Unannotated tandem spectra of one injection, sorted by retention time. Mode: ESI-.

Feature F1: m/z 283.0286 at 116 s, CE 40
59.0139:177 151.0267:67 197.8071:29 201.0254:172 201.0724:229 202.0788:999 202.9782:36 203.0868:766 218.0292:28

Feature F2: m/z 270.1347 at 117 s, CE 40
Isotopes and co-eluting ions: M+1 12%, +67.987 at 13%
201.0718:172 202.0788:999 203.0870:737 270.1350:61

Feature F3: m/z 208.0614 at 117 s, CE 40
135.8911:32 201.0718:222 202.0788:999 202.1029:50 203.0867:791 208.0641:85

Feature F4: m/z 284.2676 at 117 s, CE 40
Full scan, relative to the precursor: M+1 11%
59.0139:50 61.9886:45 67.0000:36 77.9147:30 119.9472:31 201.0724:253 202.0788:999 203.0870:779 260.7720:32 284.2678:361

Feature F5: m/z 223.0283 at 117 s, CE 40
59.0139:48 61.9882:42 74.9908:76 75.9902:36 201.0719:264 202.0788:999 203.0872:902

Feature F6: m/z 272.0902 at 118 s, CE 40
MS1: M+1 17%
74.9036:33 135.0312:691 201.0718:192 202.0788:999 203.0866:944 272.0900:313

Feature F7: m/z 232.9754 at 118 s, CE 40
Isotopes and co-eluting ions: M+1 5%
59.0139:409 136.9357:25 140.9739:28 152.9276:32 188.9859:30 201.0721:203 202.0788:999 203.0869:808 214.9150:116

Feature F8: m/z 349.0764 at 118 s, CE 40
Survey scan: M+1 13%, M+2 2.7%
135.0311:591 201.0717:241 202.0788:999 203.0868:872 227.7849:36 267.0739:617

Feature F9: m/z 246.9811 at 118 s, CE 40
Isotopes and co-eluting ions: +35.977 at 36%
59.0140:75 145.8642:31 201.0710:271 202.0788:999 203.0510:40 203.0867:846 224.7514:32

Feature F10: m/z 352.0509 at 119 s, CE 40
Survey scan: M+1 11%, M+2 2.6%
61.9885:237 135.0312:558 201.0722:213 202.0788:999 203.0866:804 205.0424:33 267.0739:477 321.1717:33 330.7560:34 352.0515:60

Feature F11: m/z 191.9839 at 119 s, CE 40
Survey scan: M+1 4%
51.1460:468 53.2848:424 59.0139:999 63.7027:571 69.2288:522 132.5946:486 147.5567:492 167.2065:544

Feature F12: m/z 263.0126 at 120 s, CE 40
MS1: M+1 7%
59.0140:138 117.1063:31 141.0175:86 198.0246:32 201.0716:267 202.0788:999 203.0869:882

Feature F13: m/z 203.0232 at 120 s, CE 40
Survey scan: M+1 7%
59.0139:999 61.9885:63 142.9371:44 201.0720:319 203.0244:139

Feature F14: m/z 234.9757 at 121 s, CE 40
59.0139:968 60.0172:31 77.9544:28 116.9289:45 124.0688:28 133.9679:69 194.9812:161 201.0715:186 202.0788:999 203.0870:669

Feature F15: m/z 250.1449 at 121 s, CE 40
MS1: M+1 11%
84.9912:35 146.8676:35 201.0726:225 202.0788:999 202.9786:36 203.0867:932 250.1450:253

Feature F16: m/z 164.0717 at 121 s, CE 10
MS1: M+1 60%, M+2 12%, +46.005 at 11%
92.0229:106 147.0451:150 164.0721:999

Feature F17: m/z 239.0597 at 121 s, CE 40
59.0139:132 61.9885:63 74.9908:83 91.0221:73 116.9288:96 149.0104:57 201.0717:225 202.0788:946 203.0871:664 223.0285:999

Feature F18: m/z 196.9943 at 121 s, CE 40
110.8413:111 154.9479:130 178.9841:999 196.9935:259

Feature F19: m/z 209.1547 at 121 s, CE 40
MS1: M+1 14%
120.0213:42 121.0298:104 201.0709:251 202.0788:999 202.1023:39 203.0869:867 209.1550:279

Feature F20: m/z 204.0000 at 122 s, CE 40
61.9884:326 201.0712:229 202.0570:22 202.0788:999

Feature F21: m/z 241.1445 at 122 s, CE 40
59.0140:57 61.9886:38 108.9373:28 197.1552:51 201.0719:229 202.0788:999 203.0870:722 225.0257:137

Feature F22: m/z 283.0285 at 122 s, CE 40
59.0139:242 118.1132:30 125.0318:28 201.0248:204 201.0711:242 202.0788:999 203.0868:760

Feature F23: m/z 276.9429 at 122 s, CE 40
55.9967:33 176.9303:94 183.9502:35 194.9404:49 201.0708:265 202.0788:999 203.0869:777

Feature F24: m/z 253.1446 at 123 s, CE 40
63.8925:33 64.9374:33 97.0175:30 100.0980:30 183.0706:32 201.0711:255 202.0788:999 203.0870:794 209.1544:188

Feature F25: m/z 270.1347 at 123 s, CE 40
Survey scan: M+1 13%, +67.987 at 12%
93.8585:36 99.9015:35 112.0085:33 138.0689:46 139.0762:43 201.0714:266 202.0788:999 203.0866:848 270.1349:120

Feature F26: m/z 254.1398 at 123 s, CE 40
76.9109:37 166.8599:39 167.0707:35 180.0668:99 201.0722:286 202.0788:999 203.0868:839 254.1413:61

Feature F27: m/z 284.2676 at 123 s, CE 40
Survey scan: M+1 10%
59.0139:66 61.9885:39 68.0424:35 201.0708:220 202.0284:39 202.0788:999 203.0870:721 284.2683:276

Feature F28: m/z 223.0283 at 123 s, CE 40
55.0359:38 63.0744:34 74.9908:93 119.9940:35 201.0719:285 202.0788:999 202.1025:49 203.0865:837

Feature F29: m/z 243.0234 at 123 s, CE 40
61.9884:232 67.9102:29 70.8824:27 84.0458:87 88.9083:29 125.9198:29 158.0467:105 201.0721:219 202.0788:999 203.0875:759

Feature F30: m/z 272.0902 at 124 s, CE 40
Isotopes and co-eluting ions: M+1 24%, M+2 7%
135.0315:282 175.0783:32 201.0717:188 202.0788:999 203.0870:840 272.0908:134

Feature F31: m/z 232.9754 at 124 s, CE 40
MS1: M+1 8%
59.0138:467 188.9862:35 201.0714:268 202.0788:999 203.0867:689 214.9146:117

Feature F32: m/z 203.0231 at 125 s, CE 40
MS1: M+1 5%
59.0138:999 91.0937:40 120.9804:35 174.9907:44 201.0720:307 203.0235:158

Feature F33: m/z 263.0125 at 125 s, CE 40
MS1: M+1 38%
59.0139:163 77.0405:27 141.0166:69 201.0723:210 202.0788:999 203.0869:699

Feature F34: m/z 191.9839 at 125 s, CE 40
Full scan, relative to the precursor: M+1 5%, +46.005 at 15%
55.6210:359 57.7515:342 59.0139:999 64.1776:339

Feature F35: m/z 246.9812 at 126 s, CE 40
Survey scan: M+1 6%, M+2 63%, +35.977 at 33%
59.0140:75 201.0711:240 202.0556:62 202.0788:999 202.1025:54 203.0866:743 229.8855:29

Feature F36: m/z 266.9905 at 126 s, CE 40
80.9650:165 108.0329:33 135.0314:225 182.0132:128 201.0708:225 202.0788:999 203.0866:768

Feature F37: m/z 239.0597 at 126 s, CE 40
59.0140:141 91.0222:86 93.0016:57 116.9287:65 149.0096:50 194.9062:68 201.0717:196 202.0788:798 203.0871:646 223.0285:999

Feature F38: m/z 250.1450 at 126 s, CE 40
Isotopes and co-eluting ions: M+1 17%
60.0492:26 110.0651:27 147.8181:33 201.0716:244 202.0788:999 203.0872:684 235.7502:26 241.9459:28 250.1451:229

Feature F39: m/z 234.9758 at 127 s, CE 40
59.0139:914 60.0173:59 116.9293:50 133.9685:85 154.8335:30 177.9586:35 194.9811:156 201.0720:233 202.0788:999 203.0872:795

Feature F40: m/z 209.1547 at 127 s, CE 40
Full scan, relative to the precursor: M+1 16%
121.0298:115 121.9508:34 201.0719:189 202.0788:999 203.0871:794 209.1549:308

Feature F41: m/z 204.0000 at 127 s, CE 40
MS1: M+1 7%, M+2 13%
59.0138:38 61.9884:280 201.0720:244 202.0788:999

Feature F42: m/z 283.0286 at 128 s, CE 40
59.0139:252 92.9081:27 157.0361:27 201.0260:207 201.0718:201 202.0788:999 203.0868:758

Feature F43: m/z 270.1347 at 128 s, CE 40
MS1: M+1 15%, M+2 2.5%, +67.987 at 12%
68.0695:28 139.0773:57 201.0713:246 202.0788:999 202.9777:47 203.0870:771 239.9290:29 270.1331:47

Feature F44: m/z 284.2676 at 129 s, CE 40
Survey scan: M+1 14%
59.0139:59 201.0711:255 202.0558:68 202.0788:999 203.0868:930 284.2678:330

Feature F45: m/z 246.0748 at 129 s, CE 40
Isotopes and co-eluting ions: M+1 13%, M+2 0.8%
59.0140:34 72.0092:138 147.0452:360 164.0717:999 201.0713:98 202.0788:420 203.0871:247

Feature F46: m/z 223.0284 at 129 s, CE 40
59.0138:42 74.9908:100 147.0452:40 150.0105:55 164.0716:51 201.0707:283 202.0788:999 203.0867:838

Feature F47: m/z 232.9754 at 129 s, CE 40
59.0139:461 103.0774:33 186.1237:34 201.0713:237 202.0788:999 203.0865:773 214.9138:92 232.9767:40

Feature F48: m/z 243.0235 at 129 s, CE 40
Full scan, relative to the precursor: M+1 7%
61.9884:270 84.0457:158 158.0467:113 201.0720:243 202.0788:999 203.0874:807

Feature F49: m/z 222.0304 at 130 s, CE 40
72.0093:127 110.9366:34 146.0323:40 147.0455:290 164.0719:761 201.0734:246 202.0788:999 202.1025:49 203.0873:787 222.0302:99

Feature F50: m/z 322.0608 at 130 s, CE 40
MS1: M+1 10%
59.0140:47 72.0093:106 147.0451:254 164.0717:390 168.9201:38 201.0711:208 202.0788:999 203.0869:738 312.0818:35 322.0607:326

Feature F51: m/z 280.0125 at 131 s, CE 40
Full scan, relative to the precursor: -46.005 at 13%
84.9471:35 88.0262:33 98.9627:72 142.9520:45 155.8439:35 188.0024:48 201.0721:238 202.0788:999 203.0868:753 234.0076:40

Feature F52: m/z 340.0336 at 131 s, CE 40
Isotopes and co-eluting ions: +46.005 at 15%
98.9627:63 124.0938:36 142.9527:41 188.0028:54 201.0719:256 202.0788:999 203.0875:739 234.0074:140 283.8883:41 305.0371:41

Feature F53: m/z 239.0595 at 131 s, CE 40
59.0140:78 61.9882:166 74.9909:70 91.0223:107 116.9288:117 194.9064:69 201.0714:198 202.0788:763 203.0868:628 223.0285:999

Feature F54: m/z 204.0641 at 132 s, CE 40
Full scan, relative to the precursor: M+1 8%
61.9884:63 72.0089:34 111.0700:34 147.0455:133 164.0715:382 197.7870:33 201.0711:206 202.0788:999

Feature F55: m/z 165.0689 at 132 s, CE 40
72.0091:381 73.0125:115 92.0587:56 147.0452:45 148.0486:999

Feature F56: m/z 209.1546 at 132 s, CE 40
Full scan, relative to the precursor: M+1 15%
55.9437:34 100.0401:42 120.0218:41 121.0298:183 151.0472:36 201.0722:215 202.0788:999 203.0868:781 209.1546:764

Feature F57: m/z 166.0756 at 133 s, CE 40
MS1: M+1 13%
72.0093:184 73.0127:121 74.0134:262 79.9578:37 80.9171:49 91.0554:44 103.0552:39 148.0489:54 149.0508:999 166.0774:828

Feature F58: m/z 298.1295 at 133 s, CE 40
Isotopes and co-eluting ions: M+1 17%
78.1118:30 117.8514:38 151.0768:47 201.0716:196 202.0788:999 202.9770:37 203.0870:641 298.1304:131

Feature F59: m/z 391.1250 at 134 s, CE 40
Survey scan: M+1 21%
61.9886:83 72.0090:78 147.0457:198 164.0719:666 201.0709:215 202.0788:999 202.9765:43 203.0868:820 309.0609:42 351.1334:113

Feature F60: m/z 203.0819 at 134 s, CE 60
59.0138:999 62.9099:56 171.1572:58 200.7993:66 201.0709:371

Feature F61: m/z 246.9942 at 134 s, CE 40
72.0092:141 83.9312:102 99.9261:56 147.0452:106 148.0488:357 164.0719:204 165.0752:999 201.0720:165 202.0788:716 203.0868:558

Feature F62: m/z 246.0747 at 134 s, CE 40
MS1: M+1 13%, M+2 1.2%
59.0139:21 72.0092:141 147.0453:364 164.0719:999 202.0788:65 203.0873:46

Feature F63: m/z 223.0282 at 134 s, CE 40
70.9492:38 72.0091:75 74.9909:104 147.0451:123 164.0719:422 167.0452:39 185.7772:41 201.0717:243 202.0788:999 203.0869:768

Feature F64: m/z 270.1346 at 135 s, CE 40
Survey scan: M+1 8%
106.0481:37 112.9844:30 201.0714:258 202.0788:999 203.0866:740 270.1359:65

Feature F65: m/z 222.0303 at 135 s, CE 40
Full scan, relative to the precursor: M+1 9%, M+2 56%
72.0092:154 114.0601:35 147.0454:401 152.0999:35 164.0719:897 178.1611:43 201.0717:301 202.0788:999 203.0871:764 222.0309:125

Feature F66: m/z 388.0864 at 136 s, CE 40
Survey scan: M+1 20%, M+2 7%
59.0140:61 147.0453:72 164.0717:212 195.1970:45 201.0267:42 201.0717:212 202.0788:999 203.0866:692 306.0840:171 333.0802:39

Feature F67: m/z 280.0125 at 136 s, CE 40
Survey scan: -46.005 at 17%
103.8533:39 201.0714:303 202.0788:999 203.0869:760 244.7577:35

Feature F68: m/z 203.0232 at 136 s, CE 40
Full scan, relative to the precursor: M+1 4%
52.0787:45 59.0139:999 61.9886:64 145.9006:42 172.0285:42 201.0715:353 203.0246:155

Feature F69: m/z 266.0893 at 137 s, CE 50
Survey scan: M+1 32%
96.9608:37 98.9807:32 134.0472:94 154.8693:30 163.9310:36 201.0717:203 202.0788:999 203.0870:792 208.0662:39

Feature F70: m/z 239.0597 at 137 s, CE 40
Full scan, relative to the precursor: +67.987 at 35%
59.0140:73 61.9886:97 74.9910:104 91.0221:76 116.9292:64 194.9058:45 201.0719:169 202.0788:874 203.0875:656 223.0284:999

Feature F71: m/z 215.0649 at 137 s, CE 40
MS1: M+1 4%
61.9884:999 130.0868:27 201.0717:43 202.0788:170 203.0872:122

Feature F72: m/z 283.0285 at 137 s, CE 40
59.0139:30 130.0874:999 201.0254:27 201.0706:60 202.0788:251 203.0865:208

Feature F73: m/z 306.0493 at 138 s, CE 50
59.0139:35 69.9743:33 71.9555:31 164.0724:131 176.9833:36 201.0714:168 202.0788:999 203.0872:841

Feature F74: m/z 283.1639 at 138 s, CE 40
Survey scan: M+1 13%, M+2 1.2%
130.0873:999 201.0710:23 202.0788:90 203.0868:68 283.1637:98

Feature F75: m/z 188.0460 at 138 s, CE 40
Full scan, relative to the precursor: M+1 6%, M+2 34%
53.3247:45 60.3537:50 77.8588:39 83.0616:46 89.2512:44 115.2895:48 130.0875:999 130.2480:42 188.0464:168

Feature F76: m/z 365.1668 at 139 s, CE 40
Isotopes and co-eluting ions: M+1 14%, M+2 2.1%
130.0874:999 131.0911:53 201.0719:118 202.0788:475 202.1028:24 203.0870:344 212.0906:100 283.1641:304

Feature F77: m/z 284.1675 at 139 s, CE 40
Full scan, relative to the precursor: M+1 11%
85.8667:21 130.0875:999 131.0911:977 201.0712:175 202.0788:555 203.0873:426 284.1675:205

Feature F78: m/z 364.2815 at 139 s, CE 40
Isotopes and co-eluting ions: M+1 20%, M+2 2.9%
72.0793:23 96.8757:22 130.0876:999 154.8965:27 157.9977:21 187.1152:21 201.0716:225 201.7866:22 202.0788:787 203.0869:663

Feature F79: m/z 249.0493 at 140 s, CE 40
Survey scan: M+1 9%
61.9884:999 93.0349:39 100.0770:28 147.0452:21 164.0719:31 201.0714:122 202.0788:443 203.0866:339 205.1603:20 221.1412:42

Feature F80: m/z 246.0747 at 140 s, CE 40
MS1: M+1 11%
59.0140:39 72.0091:128 84.1048:25 116.9503:32 147.0455:316 164.0718:922 201.0717:207 202.0788:999 203.0511:31 203.0872:827

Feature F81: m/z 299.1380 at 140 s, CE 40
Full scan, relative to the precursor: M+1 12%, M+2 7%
130.0875:999 201.0718:120 202.0788:511 203.0874:410

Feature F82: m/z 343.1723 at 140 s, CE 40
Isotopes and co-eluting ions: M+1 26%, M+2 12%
59.0140:44 68.0361:34 130.0875:790 201.0711:301 202.0788:999 203.0865:857 301.1617:32 303.1691:25 343.1731:643

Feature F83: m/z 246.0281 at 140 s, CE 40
72.0093:105 116.9490:46 128.9550:27 129.9275:26 147.0453:331 154.1925:28 164.0719:749 201.0719:282 202.0788:999 203.0865:812

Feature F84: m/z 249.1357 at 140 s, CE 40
61.9884:999 93.0346:42 108.0571:29 121.0647:26 164.0716:29 201.0713:194 202.0788:690 203.0871:615 205.1602:50 221.1405:124

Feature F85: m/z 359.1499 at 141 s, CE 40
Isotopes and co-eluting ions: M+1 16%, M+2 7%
126.0469:23 130.0873:530 201.0716:198 202.0788:999 202.1029:44 203.0868:759 359.1501:567

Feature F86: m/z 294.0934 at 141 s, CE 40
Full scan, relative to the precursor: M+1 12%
59.0141:37 61.9885:43 95.9527:36 130.0874:488 156.9646:30 201.0713:318 202.0788:999 203.0867:903 212.0904:105 222.1591:46

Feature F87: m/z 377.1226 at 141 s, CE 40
59.0142:32 130.0877:97 131.0912:29 188.0239:29 201.0709:218 202.0788:999 203.0870:715 204.8880:27 273.1135:58 317.1026:83

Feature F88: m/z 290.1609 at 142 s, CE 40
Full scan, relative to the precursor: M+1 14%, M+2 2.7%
74.9676:27 125.0969:169 183.0171:30 187.0990:37 201.0716:276 202.0788:999 203.0870:803 224.1294:52 290.1620:242

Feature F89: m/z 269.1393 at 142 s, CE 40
72.9932:168 173.0463:30 201.0716:268 202.0788:999 203.0869:788 210.8631:28

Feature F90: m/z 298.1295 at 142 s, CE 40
71.9524:30 130.0883:34 201.0725:217 202.0788:999 203.0876:840 298.1307:103

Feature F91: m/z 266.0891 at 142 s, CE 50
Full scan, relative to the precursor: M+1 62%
79.9570:32 92.0375:32 96.9604:33 134.0473:72 140.0131:29 201.0718:260 202.0788:999 203.0871:806

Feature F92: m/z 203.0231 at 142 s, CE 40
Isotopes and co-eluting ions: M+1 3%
53.9937:39 59.0139:999 172.8820:47 201.0717:432 203.0243:119

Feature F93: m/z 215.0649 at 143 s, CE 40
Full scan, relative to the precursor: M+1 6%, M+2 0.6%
61.9885:999 130.0877:24 201.0716:34 202.0788:176 203.0870:122

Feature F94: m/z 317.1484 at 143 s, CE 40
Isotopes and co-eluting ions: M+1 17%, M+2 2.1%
72.0094:48 130.0875:330 147.0453:135 164.0718:419 201.0724:229 202.0788:999 203.0867:783 229.1608:110 273.1508:45 317.1468:67

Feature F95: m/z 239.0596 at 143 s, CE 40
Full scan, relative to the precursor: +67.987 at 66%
59.0140:96 61.9885:81 74.9907:72 91.0224:111 116.9290:62 194.9049:51 201.0717:205 202.0788:883 203.0869:719 223.0282:999

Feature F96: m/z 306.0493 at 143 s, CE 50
59.0137:34 67.9638:31 100.8819:31 201.0719:241 202.0788:999 203.0867:845 238.2626:30

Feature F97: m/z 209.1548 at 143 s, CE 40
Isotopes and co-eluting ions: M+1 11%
64.9076:33 69.9845:38 80.9046:29 103.8926:28 120.0216:39 121.0294:143 201.0720:270 202.0788:999 203.0872:892 209.1549:455

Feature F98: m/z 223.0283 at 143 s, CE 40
74.9910:46 150.0098:35 171.9256:29 201.0715:300 202.0788:999 203.0869:834 219.0838:30

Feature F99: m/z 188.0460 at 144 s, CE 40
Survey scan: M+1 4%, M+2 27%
113.9546:78 130.0872:999 188.0457:144

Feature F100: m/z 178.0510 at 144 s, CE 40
59.0136:73 92.0508:145 112.0630:80 134.0611:999 178.0502:128

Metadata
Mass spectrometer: Thermo Orbitrap Exploris 120
Preparation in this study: Cells extracted with cold 80% methanol, sonicated, dried and reconstituted. HILIC (Z-HILIC) LC with Orbitrap Exploris 120, negative ESI, full scan m/z 70-1050 at 120000 resolution, data-dependent MS2.
Sample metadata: run type: pooled QC; chromatography: HILIC; Atlantis Premier BEH Z-HILIC Column (2.1 × 100 mm, 1.7 μm); material: Tumor cells
Dataset: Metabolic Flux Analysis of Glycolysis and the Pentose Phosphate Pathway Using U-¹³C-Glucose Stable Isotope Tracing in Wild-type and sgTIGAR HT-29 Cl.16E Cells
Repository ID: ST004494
